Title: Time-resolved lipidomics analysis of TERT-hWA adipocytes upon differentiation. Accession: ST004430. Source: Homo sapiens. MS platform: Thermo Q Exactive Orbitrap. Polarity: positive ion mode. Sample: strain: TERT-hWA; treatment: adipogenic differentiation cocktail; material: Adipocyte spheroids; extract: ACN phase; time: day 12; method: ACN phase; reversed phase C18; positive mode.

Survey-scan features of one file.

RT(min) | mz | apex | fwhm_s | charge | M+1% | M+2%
7.82 | 787.8415 | 2.9e4 | 34 | - | - | -
7.86 | 499.3192 | 1.6e5 | 34 | 1 | 33 | -
7.86 | 760.8229 | 1.2e5 | 293 | - | - | -
7.86 | 558.8576 | 9.1e4 | 317 | - | - | -
7.86 | 728.5235 | 9.1e4 | 29 | 1 | 39 | -
7.86 | 463.3192 | 8.8e4 | 45 | 1 | 39 | -
7.86 | 964.7858 | 4.4e4 | 138 | - | - | -
7.86 | 258.1703 | 4.3e4 | 365 | - | - | -
7.86 | 495.8341 | 3.3e4 | 90 | - | - | -
7.86 | 421.8893 | 3.2e4 | 26 | - | - | -
7.86 | 460.3066 | 3.0e4 | 42 | - | - | -
7.86 | 476.9061 | 2.7e4 | 34 | - | - | -
7.86 | 319.2243 | 2.6e4 | 21 | - | - | -
7.91 | 281.1365 | 2.5e4 | 21 | - | - | -
7.91 | 330.1702 | 2.5e4 | 26 | - | - | -
7.91 | 297.1685 | 2.5e4 | 26 | - | - | -
7.95 | 589.3899 | 1.1e5 | 11 | - | - | -
7.95 | 575.5042 | 8.1e4 | 16 | - | - | -
7.95 | 857.5164 | 7.1e4 | 11 | - | - | -
7.95 | 835.5345 | 6.3e4 | 11 | - | - | -
7.95 | 393.2878 | 4.1e4 | 79 | - | - | -
7.95 | 378.3220 | 2.7e4 | 21 | - | - | -
8.00 | 809.5187 | 1.2e5 | 11 | 1 | 54 | -
8.00 | 831.5005 | 1.2e5 | 11 | 1 | 49 | -
8.00 | 853.4825 | 6.9e4 | 11 | - | - | -
8.00 | 448.4366 | 4.9e4 | 29 | - | - | -
8.00 | 564.8146 | 2.7e4 | 29 | - | - | -
8.00 | 309.1312 | 2.6e4 | 32 | - | - | -
8.04 | 902.5766 | 1.5e5 | 16 | 1 | 58 | -
8.04 | 599.5044 | 9.4e4 | 8 | - | - | -
8.04 | 310.9132 | 4.4e4 | 275 | - | - | -
8.04 | 388.2548 | 3.7e4 | 170 | - | - | -
8.08 | 662.5127 | 4.3e4 | 24 | - | - | -
8.08 | 325.1996 | 2.9e4 | 40 | - | - | -
8.08 | 309.1676 | 2.4e4 | 26 | - | - | -
8.13 | 268.1547 | 4.4e4 | 237 | - | - | -
8.13 | 352.1031 | 3.2e4 | 82 | - | - | -
8.13 | 281.1652 | 3.1e4 | 77 | - | - | -
8.17 | 295.1519 | 4.4e4 | 250 | - | - | -
8.17 | 322.2954 | 2.9e4 | 21 | - | - | -
8.17 | 316.1757 | 2.8e4 | 66 | - | - | -
8.17 | 330.2281 | 2.7e4 | 16 | - | - | -
8.22 | 537.3564 | 1.1e5 | 19 | - | - | -
8.22 | 760.5136 | 5.1e4 | 37 | - | - | -
8.22 | 283.2261 | 3.5e4 | 149 | - | - | -
8.22 | 366.2641 | 3.0e4 | 37 | - | - | -
8.22 | 309.2838 | 2.7e4 | 19 | - | - | -
8.26 | 756.4798 | 1.1e5 | 16 | 1 | 43 | -
8.26 | 778.4617 | 6.9e4 | 13 | - | - | -
8.26 | 331.2233 | 4.1e4 | 336 | - | - | -
8.31 | 393.3395 | 5.2e4 | 24 | - | - | -
8.31 | 445.3353 | 4.3e4 | 13 | - | - | -
8.35 | 483.2914 | 3.8e4 | 19 | - | - | -
8.35 | 330.1702 | 3.7e4 | 43 | - | - | -
8.35 | 421.8889 | 3.3e4 | 13 | - | - | -
8.39 | 497.3611 | 5.7e4 | 35 | - | - | -
8.39 | 462.1471 | 3.9e4 | 122 | - | - | -
8.39 | 371.1013 | 3.9e4 | 13 | - | - | -
8.39 | 719.8547 | 3.5e4 | 159 | - | - | -
8.44 | 475.3790 | 5.2e4 | 35 | - | - | -
8.44 | 672.5259 | 3.0e4 | 61 | - | - | -
8.48 | 852.5599 | 1.2e5 | 16 | - | - | -
8.48 | 830.5762 | 9.4e4 | 13 | - | - | -
8.48 | 259.1523 | 3.2e4 | 43 | - | - | -
8.48 | 265.1802 | 2.5e4 | 19 | - | - | -
8.53 | 576.4661 | 1.5e5 | 13 | 1 | 41 | -
8.53 | 777.8116 | 3.2e4 | 16 | - | - | -
8.53 | 326.2689 | 3.1e4 | 80 | - | - | -
8.53 | 340.2120 | 3.1e4 | 48 | - | - | -
8.57 | 724.5076 | 1.1e5 | 19 | 1 | 54 | -
8.57 | 828.8106 | 7.9e4 | 181 | - | - | -
8.57 | 679.4496 | 6.0e4 | 13 | - | - | -
8.57 | 569.3851 | 5.8e4 | 13 | - | - | -
8.57 | 888.4952 | 5.4e4 | 19 | - | - | -
8.57 | 696.4758 | 5.3e4 | 13 | - | - | -
8.57 | 704.5866 | 4.2e4 | 16 | - | - | -
8.57 | 567.8923 | 4.1e4 | 218 | - | - | -
8.57 | 496.8273 | 3.6e4 | 35 | - | - | -
8.57 | 257.1365 | 3.2e4 | 61 | - | - | -
8.62 | 730.4702 | 1.0e5 | 24 | - | - | -
8.62 | 404.4100 | 4.1e4 | 27 | - | - | -
8.62 | 701.4324 | 3.8e4 | 11 | - | - | -
8.62 | 956.4825 | 3.2e4 | 13 | - | - | -
8.62 | 271.1534 | 3.2e4 | 58 | - | - | -
8.66 | 328.2483 | 3.4e4 | 96 | - | - | -
8.66 | 385.1538 | 3.4e4 | 21 | - | - | -
8.66 | 430.3893 | 3.0e4 | 19 | - | - | -
8.66 | 322.2954 | 2.9e4 | 43 | - | - | -
8.70 | 874.5571 | 9.8e4 | 19 | 1 | 38 | -
8.70 | 794.4919 | 9.2e4 | 21 | 1 | 41 | -
8.70 | 768.4947 | 5.4e4 | 16 | - | - | -
8.70 | 257.0997 | 2.9e4 | 45 | - | - | -
8.75 | 738.5072 | 1.3e5 | 11 | 1 | 55 | -
8.75 | 732.4563 | 1.1e5 | 13 | - | - | -
8.75 | 787.6196 | 1.1e5 | 11 | - | - | -
8.75 | 922.5000 | 1.0e5 | 11 | - | - | -
8.75 | 777.5387 | 7.6e4 | 11 | 1 | 67 | -
8.75 | 569.5416 | 6.6e4 | 11 | - | - | -
8.75 | 763.5373 | 5.6e4 | 11 | - | - | -
8.75 | 800.4429 | 5.4e4 | 11 | - | - | -
8.75 | 350.2176 | 5.3e4 | 403 | - | - | -
8.75 | 615.4879 | 4.2e4 | 189 | - | - | -
8.75 | 393.2877 | 4.2e4 | 16 | - | - | -
8.75 | 336.2383 | 3.6e4 | 210 | - | - | -
8.75 | 297.1312 | 3.6e4 | 35 | - | - | -
8.75 | 332.2434 | 3.0e4 | 29 | - | - | -
8.75 | 392.2649 | 3.0e4 | 13 | - | - | -
8.79 | 334.2227 | 6.5e4 | 1022 | - | - | -
8.79 | 990.4874 | 6.1e4 | 11 | - | - | -
8.79 | 308.2072 | 3.9e4 | 106 | - | - | -
8.79 | 292.2122 | 3.6e4 | 175 | - | - | -
8.79 | 344.2071 | 3.3e4 | 96 | - | - | -
8.79 | 379.2527 | 3.2e4 | 32 | - | - | -
8.79 | 408.2602 | 3.1e4 | 13 | - | - | -
8.84 | 904.5917 | 7.9e4 | 13 | - | - | -
8.84 | 327.3818 | 3.6e4 | 90 | - | - | -
8.84 | 479.3943 | 3.3e4 | 48 | - | - | -
8.88 | 878.5763 | 7.9e4 | 11 | - | - | -
8.88 | 404.2649 | 4.0e4 | 202 | - | - | -
8.88 | 320.2436 | 3.1e4 | 16 | - | - | -
8.88 | 283.1754 | 2.9e4 | 29 | - | - | -
8.88 | 286.1651 | 2.8e4 | 19 | - | - | -
8.93 | 792.5759 | 1.2e5 | 19 | 1 | 50 | -
8.93 | 603.4054 | 1.1e5 | 13 | - | - | -
8.93 | 337.2349 | 3.7e4 | 149 | - | - | -
8.97 | 648.4634 | 1.1e5 | 13 | - | - | -
8.97 | 625.3872 | 8.0e4 | 11 | - | - | -
8.97 | 481.4735 | 5.5e4 | 21 | - | - | -
8.97 | 557.4458 | 3.3e4 | 93 | - | - | -
9.02 | 807.5736 | 5.7e4 | 43 | - | - | -
9.02 | 803.5431 | 5.5e4 | 69 | 1 | 54 | -
9.02 | 762.8207 | 4.0e4 | 45 | - | - | -
9.02 | 468.8156 | 3.6e4 | 45 | - | - | -
9.02 | 440.8699 | 3.2e4 | 35 | - | - | -
9.02 | 281.1653 | 3.2e4 | 56 | - | - | -
9.02 | 259.1523 | 3.0e4 | 35 | - | - | -
9.02 | 330.3005 | 3.0e4 | 27 | - | - | -
9.06 | 880.5918 | 1.4e5 | 16 | 1 | 44 | -
9.06 | 377.3268 | 3.7e4 | 51 | - | - | -
9.06 | 702.5366 | 3.3e4 | 21 | - | - | -
9.06 | 356.9100 | 3.0e4 | 24 | - | - | -
9.06 | 424.8978 | 2.9e4 | 21 | - | - | -
9.10 | 859.5317 | 1.2e5 | 13 | - | - | -
9.10 | 577.5199 | 9.7e4 | 16 | - | - | -
9.10 | 714.5079 | 8.4e4 | 43 | - | - | -
9.10 | 793.5412 | 5.3e4 | 11 | - | - | -
9.10 | 499.2896 | 4.9e4 | 13 | - | - | -
9.10 | 332.9159 | 4.1e4 | 275 | - | - | -
9.10 | 367.1735 | 3.3e4 | 43 | - | - | -
9.10 | 427.2460 | 2.9e4 | 27 | - | - | -
9.15 | 837.5500 | 8.0e4 | 13 | - | - | -
9.15 | 881.5136 | 7.2e4 | 11 | - | - | -
9.15 | 480.1584 | 3.2e4 | 80 | - | - | -
9.15 | 886.7698 | 3.2e4 | 29 | - | - | -
9.15 | 427.8471 | 2.9e4 | 27 | - | - | -
9.15 | 311.1845 | 2.8e4 | 19 | - | - | -
9.24 | 745.5582 | 9.0e4 | 29 | - | - | -
9.24 | 341.1575 | 5.1e4 | 313 | - | - | -
9.24 | 692.5233 | 4.4e4 | 16 | - | - | -
9.24 | 327.1784 | 3.8e4 | 146 | - | - | -
9.24 | 340.9307 | 3.8e4 | 215 | - | - | -
9.24 | 352.2482 | 3.7e4 | 133 | - | - | -
9.24 | 280.2123 | 2.9e4 | 29 | - | - | -
9.28 | 573.8506 | 6.6e4 | 296 | - | - | -
9.28 | 652.4503 | 6.3e4 | 11 | - | - | -
9.28 | 688.5249 | 5.0e4 | 53 | - | - | -
9.28 | 350.9874 | 4.9e4 | 226 | - | - | -
9.28 | 964.7860 | 3.7e4 | 48 | - | - | -
9.28 | 400.8280 | 3.4e4 | 51 | - | - | -
9.28 | 319.2846 | 3.0e4 | 37 | - | - | -
9.28 | 399.2503 | 2.8e4 | 45 | - | - | -
9.28 | 834.7660 | 2.8e4 | 19 | - | - | -
9.33 | 629.3719 | 3.8e4 | 13 | - | - | -
9.33 | 325.1996 | 3.5e4 | 53 | - | - | -
9.33 | 319.2244 | 3.0e4 | 29 | - | - | -
9.33 | 844.7949 | 2.9e4 | 43 | - | - | -
9.33 | 470.8126 | 2.8e4 | 45 | - | - | -
9.37 | 766.5611 | 5.8e4 | 11 | - | - | -
9.37 | 788.5446 | 5.7e4 | 21 | - | - | -
9.37 | 400.9034 | 4.1e4 | 288 | - | - | -
9.37 | 317.1362 | 3.4e4 | 59 | - | - | -
9.37 | 297.1313 | 3.1e4 | 37 | - | - | -
9.41 | 559.4343 | 1.1e5 | 11 | - | - | -
9.41 | 261.1102 | 5.8e4 | 339 | - | - | -
9.41 | 719.5712 | 5.4e4 | 19 | - | - | -
9.41 | 714.5436 | 4.8e4 | 40 | - | - | -
9.41 | 536.8034 | 3.5e4 | 51 | - | - | -
9.46 | 784.5117 | 7.8e4 | 19 | 1 | 49 | -
9.46 | 760.2017 | 7.5e4 | 13 | 1 | 64 | -
9.46 | 646.4822 | 6.5e4 | 19 | - | - | -
9.46 | 672.4968 | 6.1e4 | 27 | - | - | -
9.46 | 684.8040 | 5.0e4 | 317 | - | - | -
9.46 | 906.8270 | 4.9e4 | 256 | - | - | -
9.46 | 666.6043 | 4.6e4 | 19 | - | - | -
9.46 | 323.1469 | 3.6e4 | 178 | - | - | -
9.46 | 332.0059 | 2.6e4 | 27 | - | - | -
9.50 | 757.4451 | 1.5e5 | 11 | 1 | 53 | -
9.50 | 592.4584 | 1.5e5 | 13 | - | - | -
9.50 | 572.4891 | 1.1e5 | 16 | - | - | -
9.50 | 832.5863 | 1.1e5 | 21 | 1 | 54 | -
